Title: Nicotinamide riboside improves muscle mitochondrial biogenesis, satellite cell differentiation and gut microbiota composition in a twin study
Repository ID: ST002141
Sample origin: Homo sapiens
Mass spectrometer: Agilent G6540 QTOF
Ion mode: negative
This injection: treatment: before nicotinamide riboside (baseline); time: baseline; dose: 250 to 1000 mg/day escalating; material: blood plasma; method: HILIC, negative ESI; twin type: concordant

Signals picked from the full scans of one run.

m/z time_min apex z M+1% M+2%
574.997 1.50 9.0e2 - - -
266.991 1.50 8.7e2 - - -
606.993 1.50 8.5e2 - - -
316.992 1.51 1.2e3 - - -
78.919 1.51 1.2e3 - - -
492.995 1.51 1.0e3 - - -
661.001 1.51 9.2e2 - - -
618.996 1.51 8.6e2 - - -
875.009 1.51 8.4e2 - - -
518.992 1.52 1.2e3 - - -
566.999 1.52 1.1e3 1 35 -
480.998 1.52 1.0e3 - - -
80.917 1.52 9.8e2 - - -
737.006 1.52 9.7e2 - - -
588.996 1.52 9.4e2 - - -
789.005 1.52 9.3e2 - - -
224.762 1.52 9.2e2 - - -
226.992 1.53 1.2e3 - - -
452.997 1.53 1.2e3 - - -
581.003 1.53 1.0e3 - - -
775.000 1.53 8.7e2 - - -
747.002 1.53 8.4e2 - - -
548.998 1.54 1.1e3 - - -
394.989 1.54 1.1e3 - - -
587.005 1.54 9.8e2 - - -
240.990 1.54 9.7e2 - - -
676.999 1.54 8.6e2 - - -
923.008 1.54 8.4e2 - - -
406.994 1.55 1.2e3 - - -
600.998 1.55 1.2e3 - - -
506.994 1.55 1.1e3 - - -
528.996 1.55 1.1e3 - - -
236.981 1.55 1.0e3 - - -
486.997 1.55 9.5e2 - - -
268.989 1.56 1.3e3 - - -
531.003 1.56 1.2e3 - - -
354.988 1.56 9.7e2 - - -
794.994 1.56 8.3e2 - - -
464.998 1.57 1.0e3 - - -
288.993 1.58 8.6e2 - - -
559.002 1.58 8.6e2 - - -
346.996 1.59 9.8e2 - - -
524.277 1.59 8.6e2 - - -
373.000 1.60 1.1e3 - - -
348.991 1.60 8.9e2 - - -
398.997 1.60 8.7e2 - - -
500.278 1.61 1.0e3 - - -
478.992 1.61 9.7e2 - - -
498.994 1.61 9.7e2 - - -
619.010 1.61 9.3e2 - - -
632.999 1.62 1.1e3 - - -
438.999 1.62 1.0e3 - - -
530.997 1.62 9.3e2 - - -
755.000 1.62 9.3e2 - - -
370.996 1.63 9.5e2 - - -
436.999 1.63 8.4e2 - - -
390.998 1.64 1.2e3 - - -
546.999 1.64 1.1e3 - - -
482.993 1.64 1.0e3 - - -
502.992 1.64 1.0e3 - - -
339.000 1.64 9.0e2 - - -
378.990 1.64 8.5e2 - - -
342.986 1.65 1.1e3 - - -
470.990 1.65 1.1e3 - - -
434.994 1.65 1.0e3 - - -
386.992 1.65 1.0e3 - - -
518.991 1.65 9.4e2 - - -
364.988 1.65 9.2e2 - - -
442.995 1.65 8.9e2 - - -
674.998 1.65 8.8e2 - - -
686.998 1.65 8.5e2 - - -
320.996 1.65 8.5e2 - - -
642.997 1.66 1.2e3 - - -
639.003 1.66 9.5e2 - - -
699.002 1.66 8.5e2 - - -
450.994 1.67 1.3e3 - - -
422.998 1.67 1.2e3 - - -
607.000 1.67 9.9e2 - - -
568.999 1.67 9.3e2 - - -
785.007 1.67 9.1e2 - - -
462.992 1.67 8.7e2 - - -
228.992 1.67 8.3e2 - - -
530.995 1.68 1.1e3 - - -
306.994 1.68 9.9e2 - - -
330.997 1.68 9.0e2 - - -
291.083 1.68 8.8e2 - - -
661.003 1.68 8.4e2 - - -
404.996 1.69 1.1e3 - - -
488.996 1.69 1.1e3 - - -
769.004 1.69 8.8e2 - - -
476.992 1.69 8.7e2 - - -
593.003 1.69 8.6e2 - - -
652.998 1.70 1.0e3 - - -
444.989 1.70 1.0e3 - - -
552.992 1.70 1.0e3 - - -
436.992 1.70 9.6e2 - - -
424.996 1.70 9.0e2 - - -
499.001 1.70 8.7e2 - - -
438.994 1.71 1.2e3 - - -
647.000 1.71 1.1e3 - - -
534.993 1.71 1.1e3 - - -
773.004 1.71 1.0e3 - - -
344.988 1.71 1.0e3 - - -
583.002 1.71 9.5e2 - - -
651.002 1.71 9.4e2 - - -
641.008 1.71 8.9e2 - - -
476.277 1.72 1.1e3 - - -
705.005 1.72 9.2e2 - - -
586.999 1.72 8.4e2 - - -
508.996 1.73 9.8e2 - - -
378.998 1.73 9.5e2 - - -
454.997 1.74 1.1e3 - - -
526.995 1.74 1.0e3 - - -
437.000 1.74 9.9e2 - - -
405.001 1.74 9.5e2 - - -
630.998 1.74 8.3e2 - - -
288.991 1.74 8.3e2 - - -
446.994 1.75 1.3e3 - - -
633.000 1.75 1.1e3 - - -
669.004 1.75 9.8e2 - - -
640.995 1.75 9.5e2 - - -
492.999 1.75 9.3e2 - - -
504.995 1.75 8.8e2 - - -
360.997 1.75 8.4e2 - - -
286.985 1.75 8.3e2 - - -
386.989 1.76 1.0e3 - - -
483.001 1.76 8.8e2 - - -
380.999 1.76 8.5e2 - - -
544.995 1.76 8.3e2 - - -
250.994 1.77 1.2e3 - - -
514.995 1.77 1.2e3 - - -
418.991 1.77 1.1e3 - - -
531.004 1.77 1.0e3 - - -
691.000 1.77 9.9e2 - - -
362.994 1.77 9.8e2 - - -
332.995 1.78 1.2e3 - - -
610.998 1.78 9.4e2 - - -
236.980 1.78 8.9e2 - - -
432.995 1.79 1.2e3 - - -
613.001 1.79 9.8e2 - - -
693.003 1.79 8.3e2 - - -
643.001 1.80 1.2e3 - - -
695.001 1.80 1.0e3 - - -
402.993 1.80 9.7e2 - - -
742.998 1.80 9.6e2 - - -
672.991 1.80 8.6e2 - - -
502.993 1.80 8.4e2 - - -
258.998 1.81 1.1e3 - - -
444.990 1.81 9.6e2 - - -
230.988 1.81 9.5e2 - - -
714.997 1.81 9.5e2 - - -
571.001 1.81 9.3e2 - - -
603.004 1.81 8.9e2 - - -
635.002 1.81 8.9e2 - - -
688.999 1.81 8.7e2 - - -
841.003 1.81 8.5e2 - - -
478.997 1.82 1.1e3 - - -
520.998 1.82 1.0e3 - - -
524.994 1.82 9.6e2 - - -
629.007 1.82 9.1e2 - - -
465.002 1.82 8.6e2 - - -
645.003 1.82 8.5e2 - - -
534.999 1.83 1.2e3 - - -
396.995 1.83 1.2e3 - - -
622.995 1.83 1.1e3 - - -
342.987 1.83 1.1e3 - - -
488.992 1.83 9.6e2 - - -
819.005 1.83 9.4e2 - - -
312.993 1.83 9.2e2 - - -
560.999 1.83 9.1e2 - - -
761.003 1.83 8.9e2 - - -
621.000 1.83 8.8e2 - - -
368.989 1.84 1.2e3 - - -
777.004 1.84 1.0e3 - - -
757.003 1.84 9.2e2 - - -
649.000 1.84 9.2e2 - - -
404.993 1.84 9.1e2 - - -
661.000 1.85 1.1e3 - - -
458.997 1.85 1.0e3 - - -
388.989 1.85 9.9e2 - - -
197.068 1.85 9.8e2 - - -
737.001 1.85 9.1e2 - - -
673.000 1.85 8.3e2 - - -
593.000 1.85 8.2e2 - - -
438.995 1.86 1.2e3 - - -
578.998 1.86 1.0e3 - - -
680.999 1.86 9.5e2 - - -
617.004 1.86 9.5e2 - - -
334.993 1.86 9.2e2 - - -
415.000 1.86 9.1e2 - - -
626.998 1.86 9.1e2 - - -
424.998 1.86 9.0e2 - - -
781.004 1.86 8.6e2 - - -
332.997 1.86 8.3e2 - - -
725.002 1.86 8.2e2 - - -
473.002 1.87 1.1e3 - - -
519.000 1.87 1.0e3 - - -
420.993 1.87 1.0e3 - - -
256.988 1.87 1.0e3 - - -
498.995 1.87 9.8e2 - - -
316.991 1.87 9.4e2 - - -
502.293 1.87 8.6e2 - - -
494.994 1.88 1.2e3 - - -
373.006 1.88 1.1e3 - - -
484.998 1.88 1.1e3 - - -
464.996 1.88 1.1e3 - - -
663.003 1.88 1.1e3 - - -
599.000 1.88 1.0e3 - - -
671.001 1.88 1.0e3 - - -
631.005 1.88 9.9e2 - - -
530.998 1.88 9.9e2 - - -
855.005 1.88 9.5e2 - - -
619.001 1.88 9.3e2 - - -
657.001 1.88 9.2e2 - - -
502.998 1.88 9.1e2 - - -
722.998 1.88 8.5e2 - - -
322.993 1.89 1.2e3 - - -
292.989 1.89 1.1e3 - - -
762.999 1.89 9.6e2 - - -
460.997 1.89 8.7e2 - - -
735.003 1.89 8.6e2 - - -
775.006 1.89 8.6e2 - - -
498.261 1.90 9.9e2 - - -
495.001 1.90 9.3e2 - - -
470.998 1.90 9.1e2 - - -
550.997 1.91 1.1e3 - - -
458.990 1.91 1.0e3 - - -
434.997 1.91 9.7e2 - - -
544.998 1.91 9.6e2 - - -
226.995 1.92 1.3e3 - - -
430.998 1.92 1.1e3 - - -
566.996 1.92 1.0e3 - - -
510.997 1.92 1.0e3 - - -
389.002 1.92 9.8e2 - - -
749.002 1.92 8.5e2 - - -
598.995 1.93 1.2e3 - - -
320.998 1.93 9.5e2 - - -
707.003 1.93 8.3e2 - - -
300.991 1.94 1.2e3 - - -
318.990 1.94 1.2e3 - - -
415.001 1.94 9.6e2 - - -
664.998 1.94 9.2e2 - - -
362.999 1.94 9.2e2 - - -
625.000 1.95 1.0e3 - - -
394.993 1.95 1.0e3 - - -
716.996 1.95 9.6e2 - - -
616.994 1.95 9.3e2 - - -
588.996 1.95 9.1e2 - - -
815.002 1.95 9.1e2 - - -
654.996 1.95 8.9e2 - - -
584.996 1.97 1.3e3 - - -
554.998 1.97 1.2e3 - - -
386.991 1.97 1.1e3 - - -
528.999 1.97 1.0e3 - - -
394.988 1.97 1.0e3 - - -
354.992 1.97 1.0e3 - - -
346.995 1.97 1.0e3 - - -
514.997 1.97 9.7e2 - - -
791.013 1.97 8.7e2 - - -
284.996 1.97 8.4e2 - - -
831.003 1.97 8.2e2 - - -
396.994 1.98 9.4e2 - - -
342.989 1.98 9.4e2 - - -
837.004 1.98 8.3e2 - - -
434.991 1.99 1.2e3 - - -
436.994 1.99 1.1e3 - - -
602.999 1.99 1.0e3 - - -
659.003 1.99 1.0e3 - - -
758.989 1.99 9.4e2 - - -
488.999 1.99 8.8e2 - - -
468.994 2.00 1.2e3 - - -
667.000 2.00 9.7e2 - - -
577.007 2.00 9.5e2 - - -
552.996 2.00 9.0e2 - - -
466.991 2.00 8.6e2 - - -
256.986 2.01 1.1e3 - - -
360.995 2.01 9.6e2 - - -
712.991 2.01 8.8e2 - - -
294.986 2.02 1.3e3 - - -
572.998 2.02 1.1e3 - - -
569.002 2.02 1.0e3 - - -
564.995 2.02 1.0e3 - - -
348.997 2.02 9.1e2 - - -
677.001 2.02 8.7e2 - - -
536.995 2.02 8.7e2 - - -
384.991 2.03 1.2e3 - - -
647.006 2.03 1.1e3 - - -
540.999 2.03 1.1e3 - - -
452.994 2.03 1.0e3 - - -
458.990 2.03 1.0e3 - - -
495.002 2.03 9.5e2 - - -
684.999 2.03 9.1e2 - - -
402.994 2.03 9.0e2 - - -
732.998 2.03 8.9e2 - - -
721.004 2.04 9.4e2 - - -
865.010 2.04 9.2e2 - - -
286.991 2.05 1.0e3 - - -
558.997 2.05 9.8e2 - - -
306.994 2.05 9.2e2 - - -
679.002 2.05 8.7e2 - - -
292.987 2.05 8.5e2 - - -
596.999 2.06 1.0e3 - - -
392.991 2.06 1.0e3 - - -
576.999 2.06 9.9e2 - - -
496.992 2.06 8.5e2 - - -
484.999 2.07 1.0e3 - - -
500.988 2.07 9.9e2 - - -
480.996 2.07 9.4e2 - - -
262.993 2.07 9.4e2 - - -
719.003 2.07 9.3e2 - - -
551.004 2.07 9.3e2 - - -
670.995 2.07 9.3e2 - - -
542.994 2.07 8.8e2 - - -
322.994 2.08 1.0e3 - - -
546.991 2.08 9.1e2 - - -
709.006 2.08 8.8e2 - - -
505.001 2.09 1.3e3 - - -
368.994 2.09 1.1e3 - - -
388.996 2.09 1.0e3 - - -
674.999 2.10 9.3e2 - - -
258.997 2.10 8.9e2 - - -
829.007 2.10 8.3e2 - - -
390.997 2.11 1.2e3 - - -
552.999 2.11 9.7e2 - - -
466.997 2.11 9.4e2 - - -
456.998 2.11 9.0e2 - - -
655.000 2.11 8.7e2 - - -
608.995 2.11 8.3e2 - - -
400.994 2.12 1.2e3 - - -
336.990 2.12 1.0e3 - - -
362.988 2.12 9.3e2 - - -
767.010 2.12 9.0e2 - - -
491.002 2.12 8.8e2 - - -
703.001 2.13 9.2e2 - - -
342.985 2.13 9.1e2 - - -
699.001 2.13 8.9e2 - - -
668.995 2.13 8.6e2 - - -
318.987 2.14 1.3e3 - - -
627.006 2.14 9.3e2 - - -
759.007 2.14 9.1e2 1 62 -
618.999 2.14 8.5e2 - - -
228.992 2.15 1.1e3 - - -
442.994 2.15 1.1e3 - - -
554.999 2.15 1.0e3 - - -
426.993 2.15 9.9e2 - - -
302.990 2.15 9.4e2 - - -
587.003 2.16 1.0e3 - - -
346.994 2.16 9.9e2 - - -
612.995 2.16 9.5e2 - - -
629.001 2.16 9.4e2 - - -
438.997 2.16 9.3e2 - - -
380.997 2.16 8.5e2 - - -
259.001 2.16 8.5e2 - - -
530.998 2.16 8.4e2 - - -
544.996 2.16 8.3e2 - - -
532.996 2.17 1.3e3 - - -
332.997 2.17 1.0e3 - - -
513.002 2.17 9.8e2 - - -
406.998 2.17 9.7e2 - - -
341.004 2.17 9.0e2 - - -
807.002 2.17 8.9e2 - - -
669.007 2.17 8.4e2 - - -
354.992 2.18 1.0e3 - - -
444.993 2.18 9.8e2 - - -
360.992 2.18 9.7e2 - - -
410.990 2.18 9.5e2 - - -
384.997 2.18 9.2e2 - - -
579.000 2.18 8.3e2 - - -
356.993 2.19 1.2e3 - - -
344.985 2.19 1.2e3 - - -
538.997 2.19 1.1e3 - - -
218.988 2.19 1.1e3 - - -
476.992 2.19 1.1e3 - - -
432.991 2.19 1.1e3 - - -
342.992 2.19 1.0e3 - - -
753.004 2.19 9.0e2 - - -
792.996 2.19 8.7e2 - - -
694.995 2.19 8.6e2 - - -
452.998 2.19 8.3e2 - - -
634.999 2.20 1.2e3 - - -
374.988 2.20 1.2e3 - - -
733.006 2.20 9.7e2 - - -
382.993 2.20 9.6e2 - - -
550.993 2.20 8.9e2 - - -
889.005 2.20 8.7e2 - - -
353.000 2.20 8.6e2 - - -
294.987 2.21 1.1e3 - - -
391.000 2.21 1.1e3 - - -
727.002 2.21 1.1e3 - - -
340.999 2.21 9.8e2 - - -
655.006 2.21 9.2e2 - - -
532.989 2.21 9.1e2 - - -
274.991 2.22 1.1e3 - - -
256.987 2.22 1.0e3 - - -
465.000 2.23 1.2e3 - - -
540.994 2.23 1.2e3 - - -
817.000 2.23 9.5e2 - - -
494.994 2.23 9.1e2 - - -
386.992 2.23 9.0e2 - - -
731.003 2.24 1.0e3 - - -
